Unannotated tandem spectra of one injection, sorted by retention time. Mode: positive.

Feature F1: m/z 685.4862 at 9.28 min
103.0756 9
403.2298 100
404.2330 22
685.4843 17

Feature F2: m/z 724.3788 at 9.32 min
89.0601 4
103.0757 100
104.0789 5
147.1014 28
167.0553 10
181.0709 3
207.0866 5
225.0426 4
237.0788 7
299.0612 10
311.0971 5
724.3732 4

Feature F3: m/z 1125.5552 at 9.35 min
87.0446 2
89.0611 3
95.0165 2
103.0757 37
104.0802 3
133.0875 2
147.0472 2
147.1015 9
148.1070 1
225.0461 1
255.2317 3
309.2786 3
1125.5518 100

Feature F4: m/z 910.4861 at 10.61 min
87.0455 4
89.0612 10
91.0579 5
95.0164 8
103.0757 100
104.0803 5
133.0877 6
147.0472 6
147.1015 20
167.0576 3
191.0758 3
225.0466 5
299.0614 4
447.3571 3

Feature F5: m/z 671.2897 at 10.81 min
89.0610 1
90.9771 11
103.0767 4
113.9187 1
128.9541 2
158.9642 10
184.8905 1
196.8910 1
226.9549 14
255.2353 1
283.2654 2
294.9438 1
301.2133 3
309.2827 1
620.3255 1
671.2873 100

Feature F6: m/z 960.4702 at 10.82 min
90.9781 30
103.0768 100
147.1030 10
158.9660 32
226.9510 46
329.2469 6
758.3635 6
890.6215 6
914.2875 7
916.9416 6
923.3139 6
932.4692 21
934.8836 10
935.2947 6
937.3144 6
945.4808 9
949.1437 8
949.6478 7

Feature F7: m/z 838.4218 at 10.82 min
90.9781 29
103.0768 16
158.9640 43
226.9511 100
227.9582 3
294.9390 7
362.9260 25
430.9140 16
810.8186 4
811.0157 3
811.4164 3
811.5964 4
817.0722 3
817.4062 3
838.4341 9

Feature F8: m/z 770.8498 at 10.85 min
90.9781 33
103.0758 10
158.9639 40
226.9202 3
226.9512 100
227.9554 4
294.9384 6
362.9260 24
430.9132 11

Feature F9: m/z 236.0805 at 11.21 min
84.9603 18
113.9653 8
117.9988 5
131.9750 4
155.0702 25
155.9766 5
163.0276 12
169.9330 11
183.9121 23
185.9296 5
201.9224 26
203.9383 20
213.9225 100
214.0891 8
214.9257 5
219.9364 11
231.9332 21
236.0804 44

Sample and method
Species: Homo sapiens
Acquired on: Q Exactive
Study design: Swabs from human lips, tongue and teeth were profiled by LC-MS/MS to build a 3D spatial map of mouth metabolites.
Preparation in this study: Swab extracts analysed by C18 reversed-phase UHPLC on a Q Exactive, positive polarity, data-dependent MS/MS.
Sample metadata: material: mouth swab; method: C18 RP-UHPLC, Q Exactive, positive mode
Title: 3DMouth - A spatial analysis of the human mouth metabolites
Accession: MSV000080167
